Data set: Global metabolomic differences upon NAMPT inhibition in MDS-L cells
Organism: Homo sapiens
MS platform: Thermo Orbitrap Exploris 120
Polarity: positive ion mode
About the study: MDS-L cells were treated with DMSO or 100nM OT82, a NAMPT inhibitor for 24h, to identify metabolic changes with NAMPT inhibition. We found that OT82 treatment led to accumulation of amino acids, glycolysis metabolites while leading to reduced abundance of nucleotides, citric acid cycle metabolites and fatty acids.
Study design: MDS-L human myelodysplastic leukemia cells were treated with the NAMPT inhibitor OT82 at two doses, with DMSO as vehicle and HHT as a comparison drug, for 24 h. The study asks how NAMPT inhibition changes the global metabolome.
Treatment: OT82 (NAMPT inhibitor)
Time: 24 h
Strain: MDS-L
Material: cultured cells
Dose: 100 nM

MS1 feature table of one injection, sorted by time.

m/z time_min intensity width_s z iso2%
119.029 0.03 9.4e4 2 - -
118.030 0.03 2.8e4 2 - -
87.505 0.03 6.0e4 5 - -
210.468 0.03 3.5e4 2 - -
156.991 0.04 2.0e5 3 - -
113.029 0.04 5.5e4 2 - -
181.995 0.04 4.1e4 3 - -
226.975 0.04 2.8e4 8 - -
282.910 0.04 1.6e5 5 - -
167.107 0.04 2.6e4 2 - -
173.985 0.05 6.0e4 5 - -
155.967 0.05 4.2e4 6 - -
219.473 0.05 3.3e4 4 - -
304.892 0.05 1.3e5 5 - -
119.029 0.05 9.6e4 1 - -
125.536 0.05 5.6e4 5 - -
113.029 0.05 5.6e4 2 - -
168.999 0.05 4.0e4 5 - -
118.029 0.05 3.9e4 2 - -
173.081 0.05 3.0e4 5 - -
92.006 0.05 3.0e4 4 - -
145.985 0.05 2.5e4 2 - -
180.990 0.06 4.0e5 5 - -
195.993 0.06 3.9e5 9 - -
107.020 0.06 2.4e5 5 - -
138.480 0.06 1.9e5 5 - -
276.897 0.06 1.7e5 7 - -
183.986 0.06 1.5e5 4 - -
109.522 0.06 1.5e5 10 - -
181.988 0.06 1.4e5 3 - -
116.524 0.06 1.3e5 5 - -
285.894 0.06 1.0e5 3 - -
158.972 0.06 7.9e4 7 - -
295.871 0.06 6.6e4 3 - -
235.960 0.06 6.5e4 5 - -
277.860 0.06 5.0e4 4 - -
119.517 0.06 4.6e4 4 - -
109.524 0.06 4.0e4 6 - -
251.929 0.06 3.4e4 5 - -
290.913 0.06 3.4e4 7 - -
153.993 0.06 3.3e4 5 - -
187.959 0.06 2.7e4 6 - -
271.894 0.06 2.6e4 2 - -
166.991 0.06 2.6e4 5 - -
167.999 0.06 4.2e5 5 - -
91.505 0.06 3.3e5 1 - -
105.520 0.06 3.1e5 2 - -
112.967 0.06 1.9e5 7 - -
110.520 0.06 1.6e5 5 - -
105.016 0.06 1.5e5 5 - -
178.991 0.06 1.5e5 8 - -
149.988 0.06 1.1e5 6 - -
456.168 0.06 8.4e4 5 - -
200.996 0.06 8.3e4 6 - -
77.001 0.06 7.7e4 5 - -
234.957 0.06 6.9e4 9 - -
177.980 0.06 6.6e4 4 - -
89.011 0.06 6.6e4 3 - -
286.892 0.06 6.1e4 4 - -
108.015 0.06 6.0e4 3 - -
239.995 0.06 5.4e4 5 - -
303.921 0.06 5.0e4 4 - -
201.991 0.06 4.6e4 4 - -
354.932 0.06 4.1e4 3 - -
96.011 0.06 3.7e4 3 - -
170.985 0.06 3.4e4 6 - -
197.985 0.06 3.4e4 4 - -
302.896 0.06 3.1e4 2 - -
172.991 0.06 3.0e4 2 - -
141.015 0.06 3.0e4 5 - -
144.982 0.07 4.3e5 5 - -
90.007 0.07 4.0e5 5 - -
111.969 0.07 3.8e5 4 - -
99.011 0.07 3.8e5 2 - -
157.974 0.07 2.3e5 4 - -
305.899 0.07 2.3e5 4 - -
142.959 0.07 1.9e5 5 - -
328.915 0.07 1.4e5 4 - -
259.894 0.07 1.2e5 6 - -
188.000 0.07 1.0e5 5 - -
88.004 0.07 9.2e4 10 - -
264.873 0.07 8.1e4 4 - -
290.887 0.07 7.5e4 4 - -
271.917 0.07 7.1e4 5 - -
72.937 0.07 6.5e4 3 - -
111.530 0.07 6.0e4 3 - -
193.989 0.07 5.0e4 3 - -
213.946 0.07 4.7e4 4 - -
246.862 0.07 4.7e4 3 - -
137.964 0.07 4.0e4 6 - -
69.495 0.07 4.0e4 3 - -
221.985 0.07 4.0e4 5 - -
153.959 0.07 3.8e4 7 - -
68.495 0.07 3.5e4 1 - -
179.064 0.07 3.5e4 33 - -
119.536 0.07 3.4e4 9 - -
359.819 0.07 3.0e4 3 - -
117.538 0.07 2.9e4 4 - -
200.000 0.07 1.9e5 5 - -
114.964 0.07 1.9e5 4 - -
101.012 0.07 1.7e5 9 - -
152.995 0.07 1.3e5 5 - -
86.006 0.07 1.3e5 3 - -
155.974 0.07 1.1e5 5 - -
160.970 0.07 8.2e4 4 - -
160.964 0.07 7.7e4 4 - -
224.988 0.07 7.7e4 9 - -
184.485 0.07 7.6e4 7 2 -
163.984 0.07 7.0e4 4 - -
181.996 0.07 6.4e4 2 - -
331.916 0.07 5.4e4 5 - -
196.994 0.07 5.4e4 3 - -
247.943 0.07 4.9e4 5 - -
137.483 0.07 4.7e4 2 - -
173.978 0.07 4.5e4 5 - -
67.996 0.07 4.2e4 4 - -
178.975 0.07 4.1e4 7 - -
307.900 0.07 4.1e4 4 - -
127.979 0.07 3.8e4 7 - -
121.966 0.07 3.8e4 6 - -
225.987 0.07 3.4e4 5 - -
66.491 0.07 3.3e4 5 - -
190.988 0.07 3.2e4 4 - -
142.956 0.07 3.0e4 4 - -
256.264 0.07 3.0e4 6 - -
255.939 0.07 3.0e4 3 - -
94.012 0.07 2.8e4 6 - -
123.964 0.07 2.7e4 4 - -
503.158 0.07 2.6e4 2 - -
109.023 0.08 4.6e5 6 - -
115.964 0.08 3.9e5 3 - -
89.008 0.08 3.9e5 10 - -
91.505 0.08 2.9e5 32 - -
140.962 0.08 2.0e5 6 - -
146.980 0.08 1.7e5 5 - -
172.006 0.08 1.3e5 5 - -
170.488 0.08 1.1e5 4 - -
129.979 0.08 1.0e5 6 - -
125.530 0.08 5.3e4 5 - -
183.982 0.08 5.0e4 4 - -
132.975 0.08 4.7e4 5 - -
197.001 0.08 4.6e4 5 - -
303.904 0.08 4.6e4 4 - -
221.994 0.08 4.5e4 5 - -
233.470 0.08 4.4e4 3 - -
122.964 0.08 3.6e4 5 - -
151.937 0.08 3.5e4 8 - -
318.792 0.08 3.5e4 2 - -
118.943 0.08 3.4e4 5 - -
156.102 0.08 3.0e4 32 - -
187.984 0.08 3.0e4 1 - -
282.884 0.08 2.9e4 2 - -
150.996 0.08 2.7e4 4 - -
110.519 0.08 9.7e4 5 - -
138.980 0.08 7.6e4 7 - -
140.981 0.08 4.5e4 4 - -
119.014 0.08 4.2e4 6 - -
170.961 0.08 3.8e4 4 - -
143.082 0.08 3.1e4 4 - -
117.530 0.08 1.0e5 5 - -
318.887 0.08 7.5e4 6 - -
101.020 0.08 7.1e4 4 - -
155.991 0.08 6.8e4 4 - -
179.493 0.08 6.7e4 6 - -
78.499 0.08 5.2e4 5 - -
336.803 0.08 3.8e4 4 - -
138.995 0.08 2.8e4 5 - -
169.977 0.08 2.8e4 3 - -
181.996 0.09 8.4e4 2 - -
125.964 0.09 6.0e4 7 - -
127.972 0.09 5.6e4 4 - -
96.010 0.09 5.3e4 5 - -
127.075 0.09 3.9e4 2 - -
179.991 0.09 2.8e4 8 - -
248.901 0.09 2.8e4 12 - -
183.021 0.09 2.9e4 4 - -
115.964 0.10 3.5e5 2 - -
156.991 0.10 1.9e5 31 - -
357.952 0.10 5.1e4 5 - -
129.066 0.10 3.4e4 2 - -
99.056 0.10 3.0e4 31 - -
137.060 0.10 2.7e4 2 - -
185.092 0.10 2.6e4 30 - -
161.970 0.10 1.5e5 2 - -
318.908 0.10 4.0e4 6 - -
118.029 0.10 3.5e4 7 - -
351.437 0.10 2.9e4 5 - -
91.506 0.11 2.6e5 1 - -
191.001 0.11 7.1e4 4 - -
79.021 0.11 3.6e4 3 - -
99.081 0.11 2.8e4 4 - -
151.075 0.11 2.7e4 31 - -
97.029 0.11 4.0e4 7 - -
92.014 0.11 3.5e4 6 - -
112.029 0.11 2.7e4 6 - -
68.993 0.12 4.1e5 3 - -
93.034 0.12 3.5e4 7 - -
253.216 0.12 2.8e4 31 - -
70.013 0.12 4.7e5 3 - -
133.975 0.12 7.6e4 32 - -
